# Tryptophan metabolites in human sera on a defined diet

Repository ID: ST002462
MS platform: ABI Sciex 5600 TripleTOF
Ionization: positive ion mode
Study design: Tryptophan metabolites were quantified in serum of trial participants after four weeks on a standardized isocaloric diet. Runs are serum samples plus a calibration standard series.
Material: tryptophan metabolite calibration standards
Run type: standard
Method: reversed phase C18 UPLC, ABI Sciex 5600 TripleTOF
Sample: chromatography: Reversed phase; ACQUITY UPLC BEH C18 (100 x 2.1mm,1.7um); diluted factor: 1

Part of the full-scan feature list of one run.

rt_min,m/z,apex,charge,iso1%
1.50,235.971,1.5e2,-,-
1.50,156.117,1.5e2,-,-
1.50,278.942,1.5e2,-,-
1.50,151.938,1.5e2,-,-
1.50,176.109,1.2e2,-,-
1.50,221.179,1.2e2,-,-
1.50,144.973,1.1e2,-,-
1.50,163.129,1.1e2,-,-
1.50,179.127,1.1e2,-,-
1.50,141.108,1.0e2,-,-
1.50,148.111,1.0e2,-,-
1.50,253.210,9.8e1,-,-
1.50,139.090,8.5e1,-,-
1.50,123.093,8.4e1,-,-
1.50,150.093,8.4e1,-,-
1.50,130.086,8.3e1,-,-
1.50,160.015,8.2e1,-,-
1.50,96.671,8.2e1,-,-
1.50,175.058,7.6e1,-,-
1.50,163.092,7.4e1,-,-
1.50,158.481,7.3e1,-,-
1.50,190.128,6.0e1,-,-
1.50,206.972,5.2e1,-,-
1.50,97.110,4.7e1,-,-
1.54,111.971,2.2e2,-,-
1.54,116.982,1.4e2,-,-
1.54,111.055,1.1e2,-,-
1.54,125.977,1.1e2,-,-
1.54,121.077,9.6e1,-,-
1.54,193.939,9.4e1,-,-
1.54,56.053,8.5e1,-,-
1.54,56.945,8.3e1,-,-
1.54,101.068,8.2e1,-,-
1.54,71.054,8.2e1,-,-
1.54,95.981,7.8e1,-,-
1.54,68.999,7.6e1,-,-
1.54,146.971,6.7e1,-,-
1.54,70.070,6.3e1,-,-
1.57,187.080,2.4e2,-,-
1.57,182.983,2.4e2,-,-
1.57,214.920,2.3e2,-,-
1.57,139.126,2.3e2,-,-
1.57,213.948,2.3e2,-,-
1.57,184.117,2.2e2,-,-
1.57,118.950,2.2e2,-,-
1.57,191.956,2.2e2,-,-
1.57,91.061,2.2e2,-,-
1.57,113.143,2.2e2,-,-
1.57,100.084,2.2e2,-,-
1.57,135.008,2.1e2,-,-
1.57,112.087,2.1e2,-,-
1.57,260.970,2.1e2,-,-
1.57,103.968,2.0e2,-,-
1.57,142.000,2.0e2,-,-
1.57,137.073,1.8e2,-,-
1.57,199.191,1.7e2,-,-
1.57,158.134,1.7e2,-,-
1.57,183.952,1.6e2,-,-
1.57,167.125,1.6e2,-,-
1.57,135.058,1.6e2,-,-
1.57,145.051,1.6e2,-,-
1.57,131.964,1.6e2,-,-
1.57,184.905,1.4e2,-,-
1.57,163.018,1.3e2,-,-
1.57,153.143,1.2e2,-,-
1.57,85.108,1.2e2,-,-
1.57,187.978,1.2e2,-,-
1.57,122.071,1.2e2,-,-
1.57,100.122,1.1e2,-,-
1.57,169.213,1.1e2,-,-
1.57,143.096,1.1e2,-,-
1.57,111.127,1.0e2,-,-
1.57,95.057,1.0e2,-,-
1.57,237.967,1.0e2,-,-
1.57,177.075,9.6e1,-,-
1.57,206.010,9.5e1,-,-
1.57,85.035,9.2e1,-,-
1.57,178.108,9.2e1,-,-
1.57,174.096,8.7e1,-,-
1.57,107.058,8.6e1,-,-
1.57,218.129,8.1e1,-,-
1.57,123.129,7.3e1,-,-
1.61,217.027,1.0e2,-,-
1.61,253.982,9.6e1,-,-
1.61,183.126,9.0e1,-,-
1.61,144.997,8.0e1,-,-
1.61,53.943,5.8e1,-,-
1.61,181.143,5.6e1,-,-
1.61,111.091,5.6e1,-,-
1.61,105.079,5.0e1,-,-
1.65,174.000,1.6e2,-,-
1.65,215.226,1.3e2,-,-
1.69,197.982,8.7e1,-,-
1.69,81.039,5.7e1,-,-
1.77,69.050,2.1e2,-,-
1.77,181.001,1.4e2,-,-
1.77,207.972,1.1e2,-,-
1.77,171.165,8.3e1,-,-
1.77,179.094,7.9e1,-,-
1.77,79.061,5.2e1,-,-
1.77,180.966,4.7e1,-,-
1.77,69.939,4.5e1,-,-
1.80,247.921,2.4e2,-,-
1.80,243.993,2.4e2,-,-
1.80,144.080,2.3e2,-,-
1.80,98.992,2.3e2,-,-
1.80,99.126,2.3e2,-,-
1.80,373.147,2.2e2,-,-
1.80,132.977,2.2e2,-,-
1.80,90.515,2.2e2,-,-
1.80,201.031,2.2e2,-,-
1.80,155.018,2.2e2,-,-
1.80,119.967,2.1e2,-,-
1.80,94.073,2.1e2,-,-
1.80,137.004,2.0e2,-,-
1.80,170.135,2.0e2,-,-
1.80,130.085,2.0e2,-,-
1.80,102.100,1.9e2,-,-
1.80,276.941,1.9e2,-,-
1.80,99.052,1.9e2,-,-
1.80,96.052,1.9e2,-,-
1.80,147.057,1.9e2,-,-
1.80,143.950,1.8e2,-,-
1.80,141.178,1.8e2,-,-
1.80,84.952,1.8e2,-,-
1.80,200.095,1.6e2,-,-
1.80,87.050,1.6e2,-,-
1.80,76.045,1.3e2,-,-
1.80,70.996,1.3e2,-,-
1.80,116.082,1.2e2,-,-
1.80,95.094,1.1e2,-,-
1.80,81.076,1.0e2,-,-
1.84,253.985,1.9e2,-,-
1.84,169.116,1.4e2,-,-
1.84,144.976,1.3e2,-,-
1.84,102.962,1.3e2,-,-
1.84,197.929,1.3e2,-,-
1.84,270.312,1.1e2,-,-
1.84,148.992,9.2e1,-,-
1.84,132.114,7.8e1,-,-
1.84,217.182,7.8e1,-,-
1.88,206.111,1.0e2,-,-
1.88,109.038,9.8e1,-,-
1.88,131.942,9.6e1,-,-
1.88,133.041,7.5e1,-,-
1.88,197.113,6.9e1,-,-
1.88,86.948,4.5e1,-,-
1.92,217.027,1.5e2,-,-
1.92,190.016,7.8e1,-,-
1.92,190.129,6.5e1,-,-
2.00,244.914,1.7e2,-,-
2.00,141.083,1.7e2,-,-
2.00,130.572,1.1e2,-,-
2.00,235.971,9.1e1,-,-
2.00,147.040,8.6e1,-,-
2.03,189.887,8.1e1,-,-
2.03,168.085,5.5e1,-,-
2.03,101.012,4.6e1,-,-
2.07,281.086,2.2e2,-,-
2.07,445.179,1.6e2,-,-
2.07,235.016,1.5e2,-,-
2.07,171.164,1.4e2,-,-
2.07,83.056,1.3e2,-,-
2.07,194.961,1.0e2,-,-
2.07,135.093,8.7e1,-,-
2.07,133.114,7.7e1,-,-
2.07,172.881,6.9e1,-,-
2.07,69.038,6.6e1,-,-
2.07,206.008,4.5e1,-,-
2.15,230.127,2.3e2,-,-
2.15,367.348,2.3e2,-,-
2.15,383.345,2.3e2,-,-
2.15,351.346,2.0e2,-,-
2.15,464.496,2.0e2,-,-
2.15,181.118,2.0e2,-,-
2.15,100.941,1.9e2,-,-
2.15,260.922,1.7e2,-,-
2.15,116.938,1.7e2,-,-
2.15,227.168,1.6e2,-,-
2.15,199.130,1.5e2,-,-
2.15,237.968,1.5e2,-,-
2.15,236.202,1.4e2,-,-
2.15,128.044,1.4e2,-,-
2.15,158.098,1.3e2,-,-
2.15,176.950,1.1e2,-,-
2.15,169.142,1.0e2,-,-
2.15,153.107,1.0e2,-,-
2.15,125.998,8.2e1,-,-
2.15,182.084,8.0e1,-,-
2.15,108.090,7.8e1,-,-
2.15,99.957,7.5e1,-,-
2.15,114.068,7.4e1,-,-
2.15,160.114,7.1e1,-,-
2.15,79.005,6.7e1,-,-
2.15,57.938,6.6e1,-,-
2.15,124.069,6.0e1,-,-
2.15,135.131,5.9e1,-,-
2.19,121.040,1.1e2,-,-
2.19,128.119,8.0e1,-,-
2.19,145.049,6.8e1,-,-
